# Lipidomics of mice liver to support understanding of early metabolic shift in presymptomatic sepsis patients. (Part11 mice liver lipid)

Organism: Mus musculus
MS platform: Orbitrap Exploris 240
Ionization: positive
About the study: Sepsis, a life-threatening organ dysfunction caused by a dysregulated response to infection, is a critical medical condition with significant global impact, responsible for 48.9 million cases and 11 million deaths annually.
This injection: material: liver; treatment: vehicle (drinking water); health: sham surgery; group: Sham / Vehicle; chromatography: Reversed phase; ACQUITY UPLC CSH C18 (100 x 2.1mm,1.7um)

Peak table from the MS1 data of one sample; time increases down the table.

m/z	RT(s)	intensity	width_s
1216.402	875	5.4e5	4
891.320	875	4.6e5	3
890.318	875	4.4e5	4
549.507	875	3.8e5	45
624.629	875	3.3e5	5
1230.405	876	6.1e5	4
708.613	876	4.5e5	4
1229.399	876	3.8e5	4
713.569	876	2.6e5	5
646.611	876	2.2e5	3
734.629	876	1.8e5	4
764.676	876	2.4e5	5
1206.302	877	1.0e6	6
1205.314	877	7.1e5	4
1204.314	877	5.8e5	4
662.645	877	5.6e5	4
684.627	877	5.2e5	4
1262.364	877	4.4e5	5
1260.376	877	2.6e5	3
1356.321	877	1.8e5	9
550.475	878	3.0e5	5
735.734	878	2.1e5	4
695.703	879	3.2e5	5
709.718	880	1.9e6	5
618.618	880	1.5e6	4
674.585	880	7.9e5	3
1058.275	880	3.0e5	4
1056.277	880	2.2e5	5
668.655	880	1.9e5	6
1498.465	880	2.0e6	3
1470.429	880	1.7e6	3
1484.434	880	8.6e5	4
1464.330	880	5.4e5	4
1483.427	880	3.7e5	5
1463.329	880	3.6e5	3
1444.164	880	3.5e5	3
1444.639	880	3.5e5	3
1444.212	880	2.8e5	3
1469.424	880	2.6e5	4
1444.592	880	2.1e5	3
1442.166	880	2.1e5	3
1446.638	880	1.9e5	3
666.687	880	1.8e5	34
288.922	881	8.5e5	58
1416.276	881	2.5e5	14
1420.274	881	1.9e5	14
784.645	883	1.9e5	5
1144.347	884	1.3e6	4
1359.314	884	1.7e5	42
966.264	884	1.7e5	3
1008.363	885	8.7e5	3
909.716	885	5.7e5	7
904.760	885	5.7e5	8
960.822	885	3.1e5	5
925.689	885	3.1e5	7
967.263	885	1.8e5	3
684.651	885	9.8e5	3
715.545	885	4.7e5	3
930.775	885	4.7e5	7
951.705	885	2.7e5	7
625.577	885	2.4e5	3
846.293	885	2.2e5	4
946.806	885	1.7e5	5
1272.128	886	1.8e6	3
607.566	886	1.1e6	4
670.635	886	8.1e5	3
935.731	886	5.1e5	6
341.305	886	4.0e5	4
698.666	886	3.7e5	5
705.517	886	2.8e5	4
986.837	886	2.3e5	5
1319.456	890	1.9e6	3
1318.455	890	1.4e6	3
802.388	890	3.9e5	3
1303.419	890	3.0e5	3
1369.182	890	2.9e5	3
1210.291	890	2.8e5	5
1368.184	890	2.0e5	3
798.639	890	1.9e5	5
1426.246	890	1.8e5	3
1291.420	891	5.6e5	3
1290.417	891	4.3e5	3
1283.324	891	2.1e5	5
1458.231	891	4.2e5	10
980.278	893	8.1e5	5
657.582	893	1.8e5	5
632.634	893	2.0e6	5
688.601	893	9.1e5	5
1278.333	893	3.4e5	3
738.617	893	3.3e5	4
684.614	893	2.9e5	12
709.719	894	5.0e5	4
760.644	894	1.9e5	7
964.338	895	2.9e5	3
753.546	895	4.4e5	8
738.550	896	1.1e6	11
732.617	896	8.6e5	5
1308.216	897	7.3e5	5
800.716	897	5.3e5	7
1365.279	897	3.8e5	4
786.701	897	3.5e5	21
757.648	897	3.2e5	7
1364.279	897	2.7e5	4
1146.325	897	1.9e5	5
833.584	898	1.3e6	4
816.602	899	2.6e5	4
1218.366	899	7.3e5	4
1400.266	899	3.7e5	15
1443.403	899	2.2e5	4
741.600	900	2.1e5	4
792.707	900	1.8e5	5
736.644	901	3.7e5	5
927.703	901	2.0e5	5
762.660	902	2.2e5	5
1082.383	903	7.1e5	3
906.775	903	5.0e5	7
911.730	903	3.6e5	6
664.660	903	2.8e5	9
934.804	903	2.0e5	9
954.263	903	1.9e5	3
652.660	903	1.9e5	5
962.837	903	1.8e5	7
1399.266	903	3.5e5	15
932.790	903	2.7e5	6
937.750	903	2.0e5	5
1392.474	904	1.0e6	3
203.086	904	3.2e5	5
716.523	904	1.9e5	5
1365.437	904	1.8e5	4
839.669	905	6.9e5	4
838.670	905	6.6e5	3
1378.442	905	2.6e5	4
755.551	905	2.3e5	5
826.670	905	2.2e5	4
882.732	905	2.2e5	4
805.236	905	1.9e5	3
1377.439	905	1.7e5	3
853.681	905	3.7e5	6
920.311	905	2.2e5	3
424.897	905	2.2e5	9
1354.345	907	2.3e5	3
875.652	907	1.8e5	7
552.490	907	4.7e5	4
1398.267	907	2.6e5	14
686.643	907	2.3e5	5
1352.347	907	2.1e5	3
1248.249	907	1.8e5	9
269.226	908	1.6e6	4
961.668	908	1.8e5	4
940.739	909	2.5e5	4
1055.298	910	6.1e5	3
1054.297	910	5.5e5	4
1445.944	910	4.2e5	5
1423.964	910	1.8e5	5
1440.991	911	1.3e6	5
869.663	911	2.3e5	9
819.648	911	2.3e5	11
990.764	911	2.1e5	6
885.638	911	1.9e5	9
788.677	912	6.0e5	13
757.648	912	6.0e5	4
864.708	912	5.8e5	5
890.723	912	3.7e5	9
920.772	912	2.9e5	5
892.736	912	2.4e5	6
906.754	912	2.3e5	4
842.722	912	2.0e5	4
835.623	912	1.9e5	9
1038.357	912	1.8e5	3
331.248	912	1.8e5	45
1449.979	913	1.5e6	4
371.240	913	6.0e5	32
1293.385	913	5.7e5	4
1493.937	913	5.2e5	5
814.693	913	5.2e5	7
1292.384	913	4.2e5	4
599.504	913	4.0e5	4
936.822	913	3.8e5	5
675.591	913	2.7e5	4
838.692	913	2.7e5	6
1487.929	913	2.5e5	5
670.635	913	2.5e5	3
992.882	913	2.5e5	3
964.852	913	2.4e5	7
870.754	913	2.3e5	6
888.766	913	2.1e5	7
856.739	913	2.0e5	6
944.827	913	2.3e5	7
914.785	914	2.0e5	6
841.246	915	4.9e5	3
966.755	916	8.3e5	5
994.788	916	2.2e5	4
1008.801	916	1.8e5	5
913.746	916	1.8e5	6
1466.492	917	7.1e5	3
971.710	917	4.8e5	4
987.684	917	4.7e5	5
1493.022	917	4.7e5	4
1022.817	917	1.9e5	4
1157.402	917	4.8e5	3
